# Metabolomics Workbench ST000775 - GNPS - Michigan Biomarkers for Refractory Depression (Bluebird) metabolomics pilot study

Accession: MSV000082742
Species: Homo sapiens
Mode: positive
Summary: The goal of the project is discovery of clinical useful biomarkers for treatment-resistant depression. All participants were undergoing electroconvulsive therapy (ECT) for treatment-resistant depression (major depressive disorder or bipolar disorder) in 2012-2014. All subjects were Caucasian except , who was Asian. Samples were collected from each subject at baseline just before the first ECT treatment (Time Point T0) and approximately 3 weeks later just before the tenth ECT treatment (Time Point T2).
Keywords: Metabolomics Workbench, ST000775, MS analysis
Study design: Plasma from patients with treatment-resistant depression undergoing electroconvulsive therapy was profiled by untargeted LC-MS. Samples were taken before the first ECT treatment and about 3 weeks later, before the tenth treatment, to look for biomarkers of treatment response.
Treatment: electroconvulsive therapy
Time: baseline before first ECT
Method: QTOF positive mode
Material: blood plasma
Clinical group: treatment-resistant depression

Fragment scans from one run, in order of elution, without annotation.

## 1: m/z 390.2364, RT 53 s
mz = [116.9701,195.0328,196.0341,306.1866,331.0460,355.2992,372.0671,372.2231,373.2032,390.2414];
height = [12,16,25,9,11,8,14,24,9,100];

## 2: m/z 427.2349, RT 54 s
mz = [59.0625,232.9960,324.3232,373.3054,391.0057,391.3153,427.2343];
height = [44,5,2,2,2,4,100];

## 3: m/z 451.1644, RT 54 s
mz = [175.0180,321.0244,331.1300,339.0529,377.0988,387.1934,390.9715,395.1006,433.1534,451.1609];
height = [6,6,42,6,9,16,14,36,16,100];

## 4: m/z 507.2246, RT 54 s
mz = [175.0181,195.0359,331.1381,339.2465,377.0912,384.9567,387.1751,395.0992,433.1523,451.1586];
height = [7,28,23,5,16,11,5,40,14,100];

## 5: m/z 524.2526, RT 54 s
mz = [331.1304,377.0905,387.1929,395.1005,433.1531,451.1635,507.2255,524.2546];
height = [15,7,9,24,8,100,6,9];

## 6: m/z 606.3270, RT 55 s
mz = [100.1141,331.1248,387.1888,395.0985,433.1567,451.1647,550.2665,606.3306];
height = [5,5,5,8,3,55,21,100];

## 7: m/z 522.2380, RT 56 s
mz = [260.9921,337.0227,393.0869,449.1467,505.2182,522.2426];
height = [5,17,43,100,7,13];

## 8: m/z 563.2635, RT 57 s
mz = [59.0627,116.9702,195.0356,399.1412,503.1501,503.2185,503.2942,503.3182,527.3627,563.2659];
height = [14,2,10,2,2,3,8,4,2,100];

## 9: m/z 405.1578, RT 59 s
mz = [59.0618,175.0141,231.0831,262.9774,293.0352,346.0239,347.1559,349.0980,388.1947,405.1590];
height = [12,21,13,24,26,30,38,100,25,89];

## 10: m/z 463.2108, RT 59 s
mz = [59.0623,88.0761,195.0290,376.2592,376.3060,403.1267,446.2285,463.2140];
height = [23,2,1,20,1,1,2,100];

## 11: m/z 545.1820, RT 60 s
mz = [184.0694,186.0783,195.0323,396.9182,422.8202,489.1207,489.1772,527.3349,545.1851];
height = [4,4,13,4,5,92,5,4,100];

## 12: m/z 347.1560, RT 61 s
mz = [59.0635,91.0554,181.0992,195.0309,198.1266,220.9699,285.0228,303.0299,329.0385,347.1561];
height = [31,31,36,16,74,22,35,10,14,100];

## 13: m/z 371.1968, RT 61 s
mz = [59.0618,59.0696,116.9625,175.0134,195.0379,259.0667,268.2645,310.9912,315.1427,371.1941];
height = [41,8,9,43,50,10,39,9,49,100];

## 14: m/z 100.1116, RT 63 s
mz = [53.0425,55.0567,83.0873,100.1144];
height = [5,100,71,61];

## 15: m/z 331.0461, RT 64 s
mz = [91.0561,92.0571,150.0243,181.0644,205.0905,207.0441,225.0524,269.0518,314.1409,331.0416];
height = [37,23,33,42,27,48,60,23,100,72];

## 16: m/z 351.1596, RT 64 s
mz = [133.0315,189.0682,193.0653,221.0954,231.0868,233.0633,241.0905,249.0912,259.0752,277.0879];
height = [6,8,77,6,22,9,17,11,20,100];

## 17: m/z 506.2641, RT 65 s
mz = [104.1051,184.0737,365.2795,383.9612,447.1779,447.1948,447.2049,488.2887,488.3136,506.2578];
height = [9,16,4,4,15,3,6,4,4,100];

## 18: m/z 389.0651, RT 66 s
mz = [116.9684,134.9758,195.0356,316.1472,371.0538,372.2126,389.0617];
height = [29,4,100,3,19,3,8];

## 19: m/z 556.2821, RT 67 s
mz = [104.1074,184.0775,371.2220,469.3054,483.1645,497.2011,497.2195,521.4333,539.4425,556.2781];
height = [6,3,4,3,6,16,5,4,6,100];

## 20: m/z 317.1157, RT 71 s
mz = [98.9736,98.9866,196.9218,196.9487,256.9632,264.2303,274.9742,282.2502,300.2594,317.1135];
height = [6,3,5,7,36,5,8,35,11,100];

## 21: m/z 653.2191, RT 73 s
mz = [59.0621,59.0681,104.1050,184.0723,359.2822,466.9688,593.1437,593.2927,594.2871,653.2142];
height = [17,4,1,1,4,3,7,27,2,100];

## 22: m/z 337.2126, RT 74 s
mz = [59.0631,98.9763,174.9208,216.9526,277.0301,279.0890,279.1060,337.2152];
height = [100,4,5,4,7,24,4,12];

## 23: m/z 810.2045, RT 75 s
mz = [557.1625,616.1768,810.2059];
height = [4,100,87];

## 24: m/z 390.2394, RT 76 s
mz = [57.0719,116.9679,117.9734,195.0347,196.0371,222.1221,306.1814,372.0571,373.3152,390.2370];
height = [8,6,3,16,11,6,37,7,4,100];

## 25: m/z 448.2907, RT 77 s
mz = [59.0642,85.0310,116.9678,195.0366,196.0335,254.0913,306.1865,371.0639,390.2425,448.2912];
height = [24,8,8,34,17,16,16,10,100,64];

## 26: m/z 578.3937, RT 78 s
mz = [184.0737,502.3292,520.3382,578.3873];
height = [26,6,100,10];

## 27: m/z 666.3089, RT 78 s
mz = [184.0719,367.1922,503.1882,520.3378,550.2468,550.2648,566.3145,606.2731,606.3008,666.3026];
height = [5,19,7,7,4,5,3,25,6,100];

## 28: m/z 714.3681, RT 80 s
mz = [184.0730,502.3281,520.3389,714.3622];
height = [10,6,100,17];

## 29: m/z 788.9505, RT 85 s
mz = [455.1693,483.2593,520.3515,521.3408,542.3223,543.3182,558.2874,630.1609,630.1853,788.9429];
height = [11,40,13,12,100,20,39,11,15,49];

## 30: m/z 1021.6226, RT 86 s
mz = [520.3381,544.3384,1021.6212];
height = [100,22,47];
